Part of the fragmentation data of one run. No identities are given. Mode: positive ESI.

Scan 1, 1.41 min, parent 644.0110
325.202 100
326.207 27
327.218 54
328.222 12
339.183 27
340.185 4
341.200 42
342.202 10
343.214 8
345.229 5
644.013 24

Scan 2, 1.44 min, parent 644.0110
325.203 100
326.207 22
327.218 48
328.222 14
337.163 4
339.183 32
340.189 5
341.166 8
341.199 43
342.202 15
343.214 19
357.197 5
644.009 16

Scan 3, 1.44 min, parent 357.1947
95.051 4
105.038 5
109.072 4
121.071 4
123.058 4
133.074 6
137.068 4
145.078 6
147.055 6
157.081 7
158.083 5
171.095 3
183.097 4
187.090 5
225.111 5
299.195 3
339.186 33
340.186 11
354.173 4
355.176 31
355.214 14
357.195 100

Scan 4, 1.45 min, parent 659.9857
325.205 15
326.207 5
327.217 12
339.183 7
341.198 10
343.213 5
355.180 13
355.210 6
356.183 5
357.195 100
358.200 17
359.209 5

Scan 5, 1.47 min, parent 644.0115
325.204 100
326.207 25
327.218 59
328.224 15
339.185 21
340.188 6
341.199 47
342.207 5
343.182 6
343.206 6
357.199 5
644.013 20

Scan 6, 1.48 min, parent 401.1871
133.942 4
289.931 4
339.182 15
340.187 4
341.191 7
342.170 4
343.215 4
373.199 4
383.175 100
384.177 18
385.187 8
399.205 69
401.186 76

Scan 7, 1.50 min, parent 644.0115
325.203 100
326.207 28
327.218 57
328.220 7
339.185 28
341.199 41
342.163 4
342.197 5
343.177 8
343.212 9
357.197 13
399.207 7
416.850 4
644.007 15

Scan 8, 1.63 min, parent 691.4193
355.179 20
356.182 6
357.195 100
358.198 22

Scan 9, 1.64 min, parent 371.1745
93.038 6
105.039 5
120.948 4
133.074 4
143.062 9
159.095 6
169.078 4
182.094 6
183.099 11
188.900 7
201.105 5
203.090 5
270.955 4
312.932 4
313.931 5
314.194 5
327.181 10
333.135 5
353.159 8
355.179 5
369.206 7
371.175 100

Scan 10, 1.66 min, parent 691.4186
355.179 40
356.183 11
357.195 100
358.198 22
359.202 4

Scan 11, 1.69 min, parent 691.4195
339.183 13
355.179 34
356.183 9
357.195 100
358.198 21

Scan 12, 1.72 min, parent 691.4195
339.183 22
340.187 5
355.178 13
357.195 100
358.198 24
359.204 4

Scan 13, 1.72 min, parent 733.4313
339.186 5
355.178 5
357.196 26
358.198 5
399.207 100
400.210 24
401.215 6

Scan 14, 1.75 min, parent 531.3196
156.057 28
185.086 11
215.099 100
216.103 12

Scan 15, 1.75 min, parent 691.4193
339.183 19
340.188 7
341.197 6
355.179 14
357.195 100
358.200 23
359.209 7
361.227 4
373.191 5
387.168 8
387.204 5

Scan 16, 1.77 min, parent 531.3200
156.057 27
157.059 4
185.086 14
215.100 100
216.103 16

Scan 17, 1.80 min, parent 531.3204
140.043 8
156.057 34
185.087 9
215.099 100
216.103 19
531.319 4

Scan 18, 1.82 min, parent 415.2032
100.080 6
335.151 6
337.169 70
338.171 13
355.178 33
356.184 10
357.192 7
379.182 4
395.216 7
397.192 100
398.195 22
399.189 5
413.188 10
413.227 5
415.202 94

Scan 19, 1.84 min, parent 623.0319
269.923 4
289.931 5
331.944 9
333.940 4
351.951 8
353.946 4
393.964 16
413.971 12
415.967 10
455.984 17
457.981 5
475.990 18
477.986 32
540.005 84
541.007 10
558.015 28
623.032 100

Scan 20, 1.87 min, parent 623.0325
287.935 4
289.931 6
331.944 10
351.950 6
373.956 4
393.963 17
413.969 12
415.965 12
455.983 17
457.977 4
475.990 19
477.984 29
478.982 4
540.004 84
541.007 9
558.014 27
623.032 100

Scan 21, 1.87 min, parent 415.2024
335.152 7
337.167 43
338.172 11
351.222 12
353.160 9
355.179 58
356.181 10
357.193 10
373.194 5
377.199 5
395.211 100
396.171 5
396.219 29
397.192 51
398.194 8
413.190 17
413.222 32
415.204 88

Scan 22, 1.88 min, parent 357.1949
105.041 8
144.969 6
145.072 9
149.105 5
155.062 6
159.094 9
169.078 15
177.065 7
183.097 8
195.099 5
197.110 14
209.114 10
211.093 5
213.108 5
221.109 5
251.161 5
337.166 19
338.169 5
339.185 43
340.187 5
355.180 82
357.196 100

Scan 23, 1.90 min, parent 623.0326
269.922 4
289.931 6
291.927 4
311.935 4
331.945 9
333.939 4
351.951 8
373.956 4
393.963 22
395.958 4
413.971 13
415.966 11
455.984 17
457.978 5
475.990 19
477.986 32
540.004 84
541.006 10
558.016 27
559.020 4
623.031 100

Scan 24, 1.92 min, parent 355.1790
105.039 2
123.054 1
131.057 2
145.073 2
149.070 1
157.078 2
167.067 2
177.068 2
181.083 2
188.895 1
195.097 5
209.114 2
211.128 2
221.116 1
225.108 2
327.189 3
337.166 15
338.173 2
339.183 9
353.165 2
353.199 3
355.179 100

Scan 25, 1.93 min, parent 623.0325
289.930 4
331.944 7
351.951 6
393.964 15
413.969 10
415.966 9
455.983 14
457.980 4
475.991 14
477.985 28
540.005 74
541.007 8
558.015 26
623.032 100

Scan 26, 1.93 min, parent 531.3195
156.057 29
185.086 14
215.100 100
216.103 16

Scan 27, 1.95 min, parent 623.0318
269.922 4
289.931 5
331.944 9
351.951 7
353.948 4
393.963 17
395.961 4
413.973 11
415.968 12
455.983 16
457.979 6
475.990 15
477.986 32
540.004 81
541.005 10
558.015 25
623.032 100

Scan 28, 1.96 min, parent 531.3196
156.057 27
185.087 11
215.100 100
216.102 11
531.321 4

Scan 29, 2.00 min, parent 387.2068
148.962 3
163.053 3
171.096 3
179.059 3
198.081 3
199.092 3
214.080 6
233.105 3
248.884 3
258.910 3
267.162 3
305.166 3
325.201 22
326.215 3
327.218 10
341.169 8
359.179 4
369.201 4
371.173 3
385.189 14
385.232 4
387.206 100

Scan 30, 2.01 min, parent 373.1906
84.994 5
105.039 3
117.042 3
121.073 3
131.058 5
143.059 3
157.077 4
159.096 4
169.077 4
171.092 3
181.081 4
197.075 3
197.111 4
209.116 4
234.123 3
311.185 5
331.947 4
337.167 5
355.179 49
356.185 7
371.173 7
373.190 100

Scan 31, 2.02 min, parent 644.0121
325.202 100
326.208 23
327.218 78
328.220 15
339.181 22
340.185 7
341.199 36
342.200 9
343.184 8
343.215 12
344.217 5
355.178 7
357.194 7
644.011 17

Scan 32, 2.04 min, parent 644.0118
325.204 100
326.207 27
327.219 61
328.223 15
339.181 34
341.198 48
342.206 9
343.180 8
343.212 18
357.192 11
644.011 20

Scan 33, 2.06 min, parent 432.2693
119.056 5
123.053 9
133.080 4
135.052 7
147.055 5
149.071 5
157.079 7
159.094 11
161.074 7
173.075 9
174.082 5
187.093 5
201.109 4
263.165 5
281.175 10
309.176 7
327.188 9
371.175 5
372.245 100
373.250 16
374.252 5
432.267 13

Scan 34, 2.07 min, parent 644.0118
325.203 100
326.205 25
327.219 63
328.220 14
329.236 5
339.182 29
340.188 5
341.200 38
342.202 14
343.215 18
344.211 7
644.010 16

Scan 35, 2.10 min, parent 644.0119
325.204 100
326.210 22
327.220 50
328.222 8
339.182 23
340.187 7
341.199 34
342.198 13
343.214 6
355.179 4
357.194 6
399.209 5
644.009 17

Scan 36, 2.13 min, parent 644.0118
262.910 5
265.095 8
267.110 6
269.118 8
325.202 100
326.206 23
327.179 6
327.219 74
328.223 18
329.167 6
337.171 7
339.184 28
340.188 10
341.197 46
343.190 7
357.201 6
387.215 9
399.206 21
400.216 11
401.225 6
470.793 5
644.007 39

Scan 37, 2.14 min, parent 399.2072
339.183 19
340.187 3
341.196 2
399.207 100

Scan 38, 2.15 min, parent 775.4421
399.207 100
400.211 26
401.220 11

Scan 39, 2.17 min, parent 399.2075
145.076 1
339.183 20
340.187 5
341.199 3
399.207 100

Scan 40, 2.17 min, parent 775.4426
399.207 100
400.211 24
401.222 21

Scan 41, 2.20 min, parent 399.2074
339.183 20
340.187 4
341.162 2
341.198 8
399.207 100

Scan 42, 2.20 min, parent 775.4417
399.207 100
400.211 24
401.222 39
402.226 8

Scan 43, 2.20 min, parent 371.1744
198.081 35
199.083 5
230.075 7
296.125 100
297.131 12
369.192 5
371.176 11

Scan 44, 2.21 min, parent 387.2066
84.924 1
95.054 1
105.037 2
131.058 2
133.076 1
135.052 1
174.872 1
211.091 2
219.085 1
225.149 1
285.169 1
301.130 1
312.099 1
325.202 4
326.207 2
327.221 7
337.163 2
339.180 3
357.194 2
369.194 5
385.189 3
387.206 100

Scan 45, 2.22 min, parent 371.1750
198.081 47
230.075 8
296.126 100
297.130 13
371.171 8

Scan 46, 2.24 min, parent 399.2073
98.955 2
107.056 2
115.932 2
119.053 2
149.071 2
161.073 2
181.075 1
191.089 2
198.164 3
220.841 2
237.063 1
281.141 3
339.182 21
340.189 5
341.160 11
341.197 9
342.167 2
342.200 2
357.192 4
367.143 19
369.156 2
399.208 100

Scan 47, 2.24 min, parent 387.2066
84.926 3
95.053 4
119.057 3
131.059 4
138.074 3
157.077 3
171.093 3
183.096 4
196.971 3
232.913 3
239.088 3
291.125 3
325.203 8
327.217 8
331.136 3
339.179 9
357.196 6
369.193 5
385.153 4
385.191 11
385.229 8
387.208 100

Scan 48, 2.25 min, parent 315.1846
93.037 47
105.039 98
119.058 100
131.059 83
133.074 62
135.054 67
143.061 46
145.076 79
147.092 91
157.077 68
159.094 77
161.072 46
163.088 88
169.078 51
171.094 70
173.111 46
183.096 58
185.112 55
195.097 45
197.112 59
209.114 66
211.129 45

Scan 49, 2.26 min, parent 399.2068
107.054 2
115.933 4
133.077 3
183.102 4
188.897 2
213.107 2
281.138 6
339.185 30
340.191 7
341.162 8
341.200 11
343.214 2
355.180 6
356.187 3
357.200 5
358.204 3
367.144 26
368.146 7
383.187 3
385.186 4
397.203 3
399.208 100

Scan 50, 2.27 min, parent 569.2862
146.044 2
198.078 3
236.075 14
237.081 5
252.125 2
355.177 2
399.210 3
417.140 2
447.159 3
508.299 2
551.278 4
566.314 3
567.304 3
569.286 100

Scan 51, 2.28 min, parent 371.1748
107.055 18
119.059 16
121.074 14
131.056 16
157.077 30
173.075 16
183.095 16
184.104 16
198.083 58
215.089 17
230.080 14
239.166 15
247.918 20
249.149 20
267.163 27
296.127 100
297.130 21
313.929 21
327.150 19
355.173 25
369.191 48
371.173 67

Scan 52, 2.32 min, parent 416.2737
95.052 6
109.036 6
144.965 5
173.074 5
181.033 5
267.088 5
299.146 5
337.167 14
338.168 8
339.186 16
353.165 7
354.171 5
355.178 100
356.183 21
357.196 40
358.198 14
359.207 10
373.190 6
389.155 8
397.195 18
413.192 8
414.192 19

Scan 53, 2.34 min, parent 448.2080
136.046 10
208.111 4
272.123 7
384.207 100
385.210 29
386.216 4
433.185 5
448.208 46

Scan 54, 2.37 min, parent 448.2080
105.038 8
134.070 13
136.045 7
163.089 5
180.076 6
208.111 5
339.181 6
341.170 6
359.182 9
368.209 5
371.189 8
384.206 100
385.210 37
386.190 6
387.175 14
388.177 5
389.190 7
389.225 7
405.189 6
407.194 6
445.219 12
448.207 56

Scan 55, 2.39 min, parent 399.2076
93.038 2
115.929 3
119.054 1
131.061 1
168.067 1
185.112 1
197.115 1
321.183 1
339.182 25
340.187 5
341.191 2
357.196 2
358.196 1
367.144 1
383.176 1
399.207 100

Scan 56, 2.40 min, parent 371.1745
145.075 7
149.076 5
157.078 6
159.057 6
159.094 10
165.067 6
169.078 6
171.092 7
181.081 5
187.092 6
193.084 5
195.095 5
197.078 5
197.113 5
200.092 6
279.173 6
327.181 8
353.162 8
355.176 10
369.158 7
369.189 7
371.176 100

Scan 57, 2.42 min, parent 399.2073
105.040 2
115.928 2
131.060 2
159.094 2
171.092 1
181.079 1
339.184 34
340.188 8
341.198 3
353.196 2
357.194 8
358.200 2
399.207 100

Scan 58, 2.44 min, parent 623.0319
125.964 4
287.935 4
289.930 5
290.917 5
291.927 4
329.947 4
331.943 11
351.951 8
353.947 4
393.964 20
413.970 13
415.967 13
455.984 17
457.979 5
475.991 20
477.985 30
540.004 86
541.008 11
558.015 28
623.032 100

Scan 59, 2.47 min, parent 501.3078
156.057 48
157.060 4
185.086 100
186.090 15

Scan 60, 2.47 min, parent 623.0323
289.931 4
331.944 8
351.951 6
353.949 4
393.964 16
413.971 11
415.965 9
455.983 15
457.980 4
475.989 16
477.985 27
540.004 80
541.006 10
558.016 25
623.032 100

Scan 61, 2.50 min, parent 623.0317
289.931 4
331.945 8
351.951 7
393.963 16
413.970 10
415.966 11
455.982 15
457.980 6
475.989 16
477.985 29
540.004 84
541.006 11
558.015 27
623.032 100

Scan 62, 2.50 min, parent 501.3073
156.056 41
185.087 100
186.090 12

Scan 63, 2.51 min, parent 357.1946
105.039 4
107.055 7
131.063 3
138.065 3
143.058 3
147.091 4
157.077 4
159.095 5
169.080 6
170.087 4
171.093 3
175.091 3
195.090 4
197.110 4
208.102 3
225.108 6
337.166 23
338.172 3
339.182 70
340.186 18
355.178 61
357.195 100

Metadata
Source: Sarcophyton glaucum
MS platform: maXis
Sample: method: C18 reverse phase, ESI positive, maXis; extract: dichloromethane-methanol (1:1); material: soft coral tissue, dried; latitude and longitude as deposited: 7.27 N, 134.53 E; genotype: clade F
Project: Sarcophyton coral samples from Palau
Keywords: coral
